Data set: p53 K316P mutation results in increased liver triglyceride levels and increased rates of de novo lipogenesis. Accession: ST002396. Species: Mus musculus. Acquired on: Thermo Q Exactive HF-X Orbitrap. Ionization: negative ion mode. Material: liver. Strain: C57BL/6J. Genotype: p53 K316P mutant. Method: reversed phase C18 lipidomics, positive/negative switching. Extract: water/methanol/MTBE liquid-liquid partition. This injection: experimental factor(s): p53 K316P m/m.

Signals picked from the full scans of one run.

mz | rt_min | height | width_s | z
343.000 | 2.19 | 8.3e4 | 41 | -
360.990 | 2.19 | 6.7e4 | 14 | -
228.946 | 2.19 | 6.4e4 | 8 | -
653.303 | 2.21 | 1.4e5 | 15 | -
512.397 | 2.21 | 9.3e4 | 16 | -
420.991 | 2.21 | 8.8e4 | 27 | -
282.981 | 2.21 | 8.2e4 | 12 | -
863.508 | 2.23 | 2.7e5 | 27 | -
403.001 | 2.23 | 9.6e4 | 29 | -
398.988 | 2.23 | 7.2e4 | 5 | -
281.003 | 2.26 | 8.7e4 | 14 | -
862.633 | 2.28 | 1.7e5 | 12 | -
314.987 | 2.28 | 1.2e5 | 18 | -
260.021 | 2.28 | 1.0e5 | 10 | -
1075.074 | 2.28 | 9.8e4 | 15 | -
464.998 | 2.28 | 9.6e4 | 25 | -
487.020 | 2.28 | 9.2e4 | 26 | -
431.013 | 2.28 | 6.6e4 | 13 | -
327.233 | 2.30 | 2.5e5 | 17 | -
909.037 | 2.30 | 9.3e4 | 15 | -
452.998 | 2.30 | 7.8e4 | 28 | -
864.516 | 2.32 | 9.7e4 | 15 | -
307.000 | 2.32 | 9.7e4 | 51 | -
453.017 | 2.32 | 8.2e4 | 13 | -
437.023 | 2.32 | 8.1e4 | 48 | -
1466.971 | 2.32 | 7.5e4 | 7 | -
302.031 | 2.37 | 1.2e5 | 36 | -
284.020 | 2.37 | 1.2e5 | 12 | -
278.987 | 2.37 | 9.7e4 | 36 | -
323.013 | 2.37 | 8.2e4 | 34 | -
862.581 | 2.39 | 2.4e5 | 12 | -
440.999 | 2.39 | 1.1e5 | 15 | -
861.603 | 2.39 | 8.9e4 | 15 | -
519.026 | 2.39 | 8.4e4 | 13 | -
863.603 | 2.41 | 1.5e5 | 15 | -
322.993 | 2.41 | 9.3e4 | 19 | -
463.001 | 2.41 | 7.9e4 | 18 | -
435.007 | 2.41 | 7.8e4 | 8 | -
459.027 | 2.41 | 7.7e4 | 26 | -
523.002 | 2.43 | 1.0e5 | 15 | -
378.242 | 2.43 | 9.9e4 | 12 | -
511.376 | 2.43 | 9.7e4 | 27 | -
305.216 | 2.46 | 1.4e5 | 24 | -
843.065 | 2.46 | 1.2e5 | 51 | -
303.233 | 2.48 | 6.8e5 | 14 | 1
297.244 | 2.48 | 2.6e5 | 30 | -
656.319 | 2.48 | 1.3e5 | 15 | -
380.997 | 2.48 | 9.5e4 | 8 | -
451.001 | 2.48 | 8.6e4 | 28 | -
247.000 | 2.48 | 7.9e4 | 24 | -
420.992 | 2.48 | 7.1e4 | 13 | -
310.994 | 2.48 | 6.6e4 | 13 | -
478.294 | 2.50 | 5.3e5 | 19 | 1
863.616 | 2.50 | 1.2e5 | 7 | -
1198.818 | 2.50 | 1.1e5 | 23 | -
455.014 | 2.50 | 1.0e5 | 35 | -
300.991 | 2.50 | 8.7e4 | 19 | -
581.321 | 2.50 | 7.5e4 | 9 | -
295.228 | 2.52 | 1.2e5 | 26 | -
304.984 | 2.52 | 1.2e5 | 80 | -
294.183 | 2.52 | 8.9e4 | 47 | -
1566.964 | 2.52 | 8.8e4 | 32 | -
418.995 | 2.52 | 8.1e4 | 27 | -
355.000 | 2.52 | 7.9e4 | 13 | -
538.315 | 2.55 | 5.5e5 | 19 | 1
1202.840 | 2.55 | 1.4e5 | 10 | -
429.016 | 2.55 | 8.1e4 | 21 | -
279.233 | 2.57 | 8.0e5 | 19 | 1
604.235 | 2.57 | 1.1e5 | 9 | -
316.984 | 2.57 | 9.4e4 | 11 | -
260.021 | 2.57 | 8.5e4 | 18 | -
479.033 | 2.57 | 7.5e4 | 8 | -
632.319 | 2.59 | 1.9e5 | 16 | -
1083.664 | 2.59 | 1.3e5 | 5 | -
280.984 | 2.59 | 8.3e4 | 16 | -
1765.948 | 2.62 | 1.4e5 | 14 | -
568.266 | 2.62 | 1.0e5 | 15 | -
469.029 | 2.62 | 9.8e4 | 11 | -
283.001 | 2.62 | 7.2e4 | 16 | -
435.007 | 2.62 | 7.2e4 | 8 | -
434.237 | 2.64 | 2.5e5 | 14 | -
1799.115 | 2.64 | 9.8e4 | 20 | 1
358.995 | 2.64 | 8.3e4 | 14 | -
450.263 | 2.66 | 2.2e5 | 12 | -
653.303 | 2.66 | 1.1e5 | 8 | -
298.994 | 2.66 | 1.1e5 | 9 | -
434.989 | 2.68 | 6.0e4 | 16 | -
526.294 | 2.70 | 1.0e5 | 10 | -
1228.830 | 2.70 | 9.4e4 | 25 | -
519.027 | 2.70 | 7.6e4 | 9 | -
425.005 | 2.70 | 6.7e4 | 12 | -
476.279 | 2.75 | 5.9e5 | 13 | 1
395.013 | 2.75 | 5.8e4 | 11 | -
497.096 | 2.77 | 8.5e4 | 27 | -
515.014 | 2.77 | 7.3e4 | 10 | -
542.089 | 2.81 | 1.4e5 | 61 | -
1466.972 | 2.81 | 9.9e4 | 14 | -
354.982 | 2.81 | 7.4e4 | 10 | -
862.524 | 2.81 | 6.9e4 | 14 | -
355.019 | 2.81 | 5.9e4 | 11 | -
1202.841 | 2.83 | 1.1e5 | 31 | -
379.001 | 2.83 | 6.4e4 | 22 | -
466.294 | 2.85 | 7.2e4 | 17 | -
590.347 | 2.87 | 7.8e5 | 16 | 1
305.249 | 2.87 | 1.0e5 | 16 | -
347.013 | 2.87 | 6.8e4 | 12 | -
530.326 | 2.89 | 4.0e5 | 16 | 1
236.996 | 2.89 | 8.4e4 | 34 | -
284.020 | 2.89 | 7.7e4 | 29 | -
229.073 | 2.91 | 6.0e4 | 16 | -
267.144 | 2.93 | 9.6e4 | 33 | -
257.029 | 2.93 | 8.0e4 | 21 | -
669.508 | 2.93 | 6.4e4 | 6 | -
338.988 | 2.93 | 6.0e4 | 10 | -
861.619 | 2.95 | 8.4e4 | 17 | -
487.020 | 2.95 | 6.8e4 | 17 | -
1229.834 | 2.95 | 6.8e4 | 19 | -
367.019 | 2.95 | 6.1e4 | 7 | -
416.998 | 2.95 | 5.7e4 | 10 | -
547.001 | 2.95 | 5.5e4 | 7 | -
295.228 | 2.97 | 6.3e4 | 11 | -
451.001 | 2.97 | 5.9e4 | 17 | -
280.985 | 2.97 | 5.8e4 | 12 | -
350.989 | 2.99 | 9.4e4 | 18 | -
580.340 | 3.01 | 1.5e5 | 11 | -
770.077 | 3.01 | 9.6e4 | 42 | -
502.295 | 3.01 | 8.9e4 | 15 | -
1217.834 | 3.01 | 7.7e4 | 5 | -
1800.113 | 3.03 | 1.1e5 | 9 | -
374.988 | 3.03 | 1.0e5 | 16 | -
452.999 | 3.03 | 9.0e4 | 26 | -
389.005 | 3.03 | 8.1e4 | 25 | -
219.846 | 3.03 | 7.4e4 | 7 | -
382.995 | 3.03 | 7.4e4 | 22 | -
334.994 | 3.03 | 6.7e4 | 11 | -
370.994 | 3.03 | 6.3e4 | 16 | -
430.995 | 3.05 | 7.9e4 | 10 | -
372.991 | 3.05 | 6.4e4 | 13 | -
368.998 | 3.07 | 9.2e4 | 13 | -
300.992 | 3.07 | 9.2e4 | 19 | -
376.986 | 3.07 | 8.9e4 | 20 | -
218.988 | 3.07 | 8.6e4 | 14 | -
1265.982 | 3.09 | 1.4e5 | 83 | -
469.029 | 3.09 | 8.9e4 | 10 | -
365.004 | 3.09 | 7.8e4 | 15 | -
305.003 | 3.09 | 6.5e4 | 14 | -
248.996 | 3.09 | 6.4e4 | 14 | -
845.074 | 3.11 | 1.3e5 | 26 | -
505.011 | 3.11 | 6.6e4 | 13 | -
454.037 | 3.14 | 9.8e4 | 29 | -
302.220 | 3.14 | 9.7e4 | 30 | -
492.992 | 3.18 | 8.5e4 | 24 | -
473.283 | 3.20 | 1.1e5 | 12 | -
549.017 | 3.20 | 1.1e5 | 9 | -
204.989 | 3.20 | 8.4e4 | 11 | -
377.004 | 3.20 | 8.2e4 | 12 | -
863.551 | 3.23 | 2.7e5 | 16 | -
1765.946 | 3.23 | 1.5e5 | 16 | -
1198.820 | 3.23 | 1.3e5 | 32 | -
1075.075 | 3.23 | 1.2e5 | 38 | -
247.000 | 3.23 | 6.8e4 | 21 | -
862.606 | 3.25 | 3.5e5 | 26 | -
442.020 | 3.25 | 1.4e5 | 29 | -
455.014 | 3.25 | 9.9e4 | 27 | -
430.995 | 3.25 | 9.0e4 | 10 | -
310.178 | 3.25 | 8.2e4 | 9 | -
244.984 | 3.25 | 7.8e4 | 13 | -
708.244 | 3.27 | 2.5e5 | 20 | -
242.986 | 3.27 | 1.4e5 | 68 | -
521.184 | 3.27 | 1.2e5 | 13 | -
250.994 | 3.27 | 1.1e5 | 9 | -
683.043 | 3.27 | 8.0e4 | 31 | -
218.742 | 3.30 | 2.5e5 | 31 | -
686.260 | 3.30 | 1.8e5 | 19 | -
332.998 | 3.30 | 1.2e5 | 16 | -
298.993 | 3.30 | 1.0e5 | 27 | -
260.020 | 3.30 | 9.7e4 | 12 | -
331.022 | 3.32 | 1.1e5 | 39 | -
248.996 | 3.34 | 9.9e4 | 8 | -
314.987 | 3.34 | 9.0e4 | 27 | -
318.999 | 3.34 | 8.7e4 | 11 | -
318.982 | 3.34 | 8.3e4 | 11 | -
258.021 | 3.36 | 2.1e5 | 34 | -
1666.967 | 3.36 | 1.4e5 | 6 | -
373.011 | 3.36 | 1.3e5 | 22 | -
480.509 | 3.36 | 1.1e5 | 12 | -
218.735 | 3.36 | 9.0e4 | 13 | -
281.249 | 3.38 | 4.0e5 | 32 | -
676.307 | 3.38 | 1.7e5 | 19 | -
584.358 | 3.38 | 1.5e5 | 8 | -
216.989 | 3.38 | 1.2e5 | 75 | -
608.320 | 3.41 | 4.4e5 | 19 | 1
1061.680 | 3.41 | 1.9e5 | 15 | 1
625.233 | 3.41 | 1.7e5 | 18 | -
540.103 | 3.41 | 1.4e5 | 15 | -
416.998 | 3.41 | 8.2e4 | 12 | -
259.017 | 3.43 | 8.3e5 | 197 | -
580.235 | 3.43 | 5.0e5 | 22 | -
1103.652 | 3.43 | 4.3e5 | 12 | 1
640.256 | 3.43 | 3.7e5 | 18 | -
481.259 | 3.43 | 3.1e5 | 8 | -
557.321 | 3.43 | 2.7e5 | 21 | -
530.303 | 3.43 | 2.4e5 | 20 | -
1171.640 | 3.43 | 2.2e5 | 18 | 1
564.345 | 3.43 | 2.1e5 | 14 | -
528.311 | 3.43 | 1.7e5 | 16 | -
1599.986 | 3.43 | 1.5e5 | 5 | -
776.232 | 3.43 | 1.5e5 | 16 | -
1203.578 | 3.43 | 1.3e5 | 14 | -
532.300 | 3.43 | 1.3e5 | 9 | -
653.513 | 3.43 | 1.1e5 | 15 | -
386.989 | 3.43 | 1.1e5 | 8 | -
371.014 | 3.43 | 7.7e4 | 23 | -
1530.997 | 3.45 | 4.0e5 | 7 | 1
947.612 | 3.45 | 3.2e5 | 10 | -
863.509 | 3.45 | 2.6e5 | 18 | 1
685.256 | 3.45 | 2.0e5 | 5 | -
1135.589 | 3.45 | 1.7e5 | 5 | -
893.041 | 3.45 | 1.6e5 | 24 | -
629.039 | 3.45 | 1.6e5 | 147 | -
1068.724 | 3.45 | 1.2e5 | 12 | -
382.995 | 3.45 | 1.2e5 | 32 | -
206.972 | 3.45 | 1.1e5 | 57 | -
391.001 | 3.45 | 1.1e5 | 49 | -
358.995 | 3.47 | 1.4e5 | 47 | -
572.999 | 3.47 | 1.3e5 | 8 | -
365.004 | 3.47 | 1.1e5 | 40 | -
316.984 | 3.47 | 9.5e4 | 16 | -
353.004 | 3.47 | 9.1e4 | 27 | -
394.996 | 3.47 | 9.0e4 | 23 | -
247.000 | 3.50 | 8.8e4 | 17 | -
423.007 | 3.50 | 7.4e4 | 9 | -
671.269 | 3.52 | 6.1e5 | 8 | 1
698.288 | 3.52 | 2.5e5 | 19 | -
473.004 | 3.52 | 1.3e5 | 43 | -
454.037 | 3.52 | 1.3e5 | 45 | -
425.258 | 3.52 | 9.7e4 | 27 | -
376.985 | 3.55 | 1.1e5 | 15 | -
572.385 | 3.57 | 1.7e5 | 7 | -
1228.830 | 3.57 | 1.2e5 | 5 | -
370.995 | 3.57 | 1.0e5 | 57 | -
355.020 | 3.57 | 8.6e4 | 12 | -
401.003 | 3.57 | 8.4e4 | 18 | -
288.293 | 3.59 | 2.3e5 | 21 | -
568.353 | 3.59 | 2.0e5 | 27 | -
497.096 | 3.59 | 1.1e5 | 75 | -
425.004 | 3.59 | 6.9e4 | 13 | -
520.267 | 3.61 | 2.0e5 | 15 | -
535.002 | 3.61 | 8.7e4 | 8 | -
290.987 | 3.61 | 8.0e4 | 12 | -
863.611 | 3.63 | 1.3e5 | 19 | -
487.020 | 3.63 | 1.2e5 | 38 | -
455.014 | 3.63 | 1.1e5 | 38 | -
398.988 | 3.63 | 1.0e5 | 56 | -
481.011 | 3.63 | 9.5e4 | 20 | -
487.001 | 3.63 | 9.4e4 | 32 | -
307.000 | 3.63 | 9.4e4 | 32 | -
302.987 | 3.63 | 9.0e4 | 16 | -
312.991 | 3.63 | 7.2e4 | 12 | -
552.204 | 3.65 | 1.8e5 | 16 | -
288.991 | 3.65 | 6.7e4 | 16 | -
244.985 | 3.65 | 5.6e4 | 12 | -
863.549 | 3.67 | 2.5e5 | 19 | -
505.011 | 3.67 | 1.1e5 | 44 | -
459.027 | 3.67 | 1.1e5 | 15 | -
284.020 | 3.67 | 1.1e5 | 24 | -
432.992 | 3.67 | 9.4e4 | 42 | -
1202.838 | 3.67 | 8.8e4 | 10 | -
862.543 | 3.67 | 8.4e4 | 5 | -
502.135 | 3.67 | 6.8e4 | 9 | -
630.043 | 3.69 | 8.9e4 | 9 | -
469.029 | 3.69 | 8.5e4 | 24 | -
377.004 | 3.69 | 7.0e4 | 12 | -
480.991 | 3.69 | 6.8e4 | 11 | -
248.996 | 3.72 | 9.8e4 | 23 | -
385.010 | 3.72 | 8.5e4 | 16 | -
350.126 | 3.72 | 7.9e4 | 12 | -
1228.829 | 3.72 | 7.8e4 | 9 | -
451.019 | 3.72 | 7.8e4 | 12 | -
364.985 | 3.72 | 5.8e4 | 11 | -
344.997 | 3.72 | 5.8e4 | 14 | -
484.332 | 3.74 | 3.6e5 | 17 | -
1765.947 | 3.74 | 1.3e5 | 69 | -
374.989 | 3.74 | 9.2e4 | 25 | -
475.001 | 3.74 | 8.3e4 | 16 | -
324.991 | 3.74 | 7.4e4 | 7 | -
403.001 | 3.74 | 6.9e4 | 20 | -
553.326 | 3.76 | 2.2e5 | 8 | -
585.264 | 3.76 | 1.9e5 | 16 | -
578.219 | 3.76 | 1.7e5 | 13 | -
408.992 | 3.76 | 9.8e4 | 51 | -
279.164 | 3.76 | 8.8e4 | 21 | -
276.991 | 3.76 | 8.2e4 | 8 | -
419.032 | 3.76 | 6.8e4 | 12 | -
546.282 | 3.79 | 1.5e5 | 11 | -
339.007 | 3.79 | 9.2e4 | 8 | -
415.001 | 3.79 | 9.1e4 | 19 | -
467.013 | 3.79 | 9.1e4 | 9 | -
843.064 | 3.79 | 8.6e4 | 17 | -
430.995 | 3.79 | 8.2e4 | 13 | -
445.010 | 3.79 | 7.8e4 | 9 | -
262.994 | 3.79 | 6.8e4 | 10 | -
532.341 | 3.81 | 1.1e5 | 23 | -
334.994 | 3.81 | 1.0e5 | 45 | -
437.023 | 3.81 | 8.5e4 | 12 | -
468.992 | 3.81 | 7.5e4 | 25 | -
862.591 | 3.83 | 3.0e5 | 12 | 1
478.135 | 3.83 | 2.8e5 | 17 | -
396.991 | 3.83 | 1.1e5 | 29 | -
428.998 | 3.83 | 8.9e4 | 8 | -
379.001 | 3.83 | 8.7e4 | 20 | -
861.601 | 3.83 | 8.7e4 | 14 | -
301.218 | 3.83 | 8.5e4 | 9 | -
206.972 | 3.83 | 7.8e4 | 21 | -
245.004 | 3.83 | 6.6e4 | 11 | -
606.487 | 3.85 | 1.1e5 | 12 | -
465.017 | 3.85 | 1.0e5 | 22 | -
300.992 | 3.85 | 1.0e5 | 51 | -
316.984 | 3.85 | 9.8e4 | 33 | -
363.007 | 3.85 | 8.1e4 | 12 | -
387.007 | 3.85 | 6.1e4 | 16 | -
500.042 | 3.88 | 1.1e5 | 11 | -
489.278 | 3.88 | 1.1e5 | 13 | -
451.001 | 3.88 | 1.0e5 | 39 | -
1075.073 | 3.88 | 9.9e4 | 48 | -
461.005 | 3.88 | 9.4e4 | 7 | -
561.251 | 3.88 | 7.4e4 | 14 | -
214.993 | 3.88 | 6.2e4 | 16 | -
332.998 | 3.92 | 1.1e5 | 37 | -
411.007 | 3.92 | 1.1e5 | 35 | -
457.011 | 3.92 | 9.1e4 | 29 | -
377.005 | 3.92 | 8.8e4 | 10 | -
488.164 | 3.92 | 8.7e4 | 9 | -
498.193 | 3.92 | 8.6e4 | 10 | -
473.283 | 3.92 | 7.3e4 | 14 | -
454.995 | 3.92 | 7.1e4 | 7 | -
494.326 | 3.94 | 3.9e5 | 19 | 1
621.284 | 3.94 | 1.3e5 | 14 | -
909.039 | 3.94 | 1.2e5 | 20 | -
356.998 | 3.94 | 1.0e5 | 75 | -
235.926 | 3.94 | 9.8e4 | 35 | -
283.001 | 3.94 | 8.4e4 | 35 | -
595.285 | 3.96 | 1.7e5 | 16 | -
360.990 | 3.96 | 8.7e4 | 13 | -
526.352 | 3.98 | 8.3e4 | 12 | -
240.990 | 3.98 | 6.5e4 | 10 | -
863.622 | 4.00 | 1.0e5 | 18 | -
473.004 | 4.00 | 9.3e4 | 13 | -
380.997 | 4.00 | 8.6e4 | 12 | -
547.001 | 4.00 | 8.5e4 | 17 | -
466.331 | 4.02 | 2.1e5 | 11 | -
449.004 | 4.02 | 9.9e4 | 28 | -
403.001 | 4.02 | 8.7e4 | 11 | -
318.982 | 4.02 | 8.2e4 | 6 | -
302.987 | 4.02 | 8.1e4 | 6 | -
429.016 | 4.02 | 7.4e4 | 15 | -
340.985 | 4.02 | 7.2e4 | 22 | -
1216.830 | 4.05 | 1.4e5 | 46 | -
435.007 | 4.05 | 9.8e4 | 10 | -
1198.821 | 4.05 | 8.9e4 | 19 | -
218.747 | 4.05 | 8.7e4 | 9 | -
327.006 | 4.05 | 7.7e4 | 7 | -
260.021 | 4.07 | 1.0e5 | 32 | -
372.991 | 4.07 | 9.6e4 | 12 | -
399.007 | 4.07 | 9.3e4 | 17 | -
461.004 | 4.07 | 8.8e4 | 8 | -
620.502 | 4.09 | 1.6e5 | 13 | -
864.539 | 4.09 | 1.2e5 | 17 | -
236.996 | 4.09 | 8.3e4 | 22 | -
305.003 | 4.09 | 6.1e4 | 7 | -
554.347 | 4.11 | 4.7e5 | 18 | 1
1799.117 | 4.11 | 2.3e5 | 21 | 1
436.284 | 4.11 | 1.8e5 | 13 | -
331.022 | 4.11 | 1.3e5 | 69 | -
284.020 | 4.11 | 1.1e5 | 40 | -
353.004 | 4.11 | 8.5e4 | 12 | -
323.013 | 4.11 | 6.7e4 | 18 | -
524.998 | 4.11 | 5.9e4 | 12 | -
1466.974 | 4.13 | 1.4e5 | 5 | -
893.042 | 4.13 | 1.1e5 | 24 | -
1185.835 | 4.15 | 1.2e5 | 25 | -
1229.837 | 4.15 | 7.1e4 | 10 | -
344.997 | 4.15 | 6.0e4 | 10 | -
383.014 | 4.15 | 5.2e4 | 7 | -
411.007 | 4.16 | 8.9e4 | 19 | -
350.989 | 4.16 | 8.2e4 | 12 | -
401.004 | 4.16 | 8.0e4 | 8 | -
416.998 | 4.16 | 7.2e4 | 17 | -
861.623 | 4.16 | 6.8e4 | 23 | -
382.995 | 4.18 | 8.1e4 | 8 | -
362.989 | 4.18 | 7.0e4 | 31 | -
467.014 | 4.18 | 6.4e4 | 8 | -
845.074 | 4.21 | 1.5e5 | 42 | -
442.019 | 4.21 | 9.3e4 | 38 | -
368.997 | 4.21 | 8.4e4 | 12 | -
863.606 | 4.22 | 1.3e5 | 12 | -
339.007 | 4.22 | 9.9e4 | 19 | -
342.999 | 4.22 | 7.0e4 | 22 | -
468.992 | 4.22 | 6.9e4 | 10 | -
228.947 | 4.22 | 5.9e4 | 13 | -
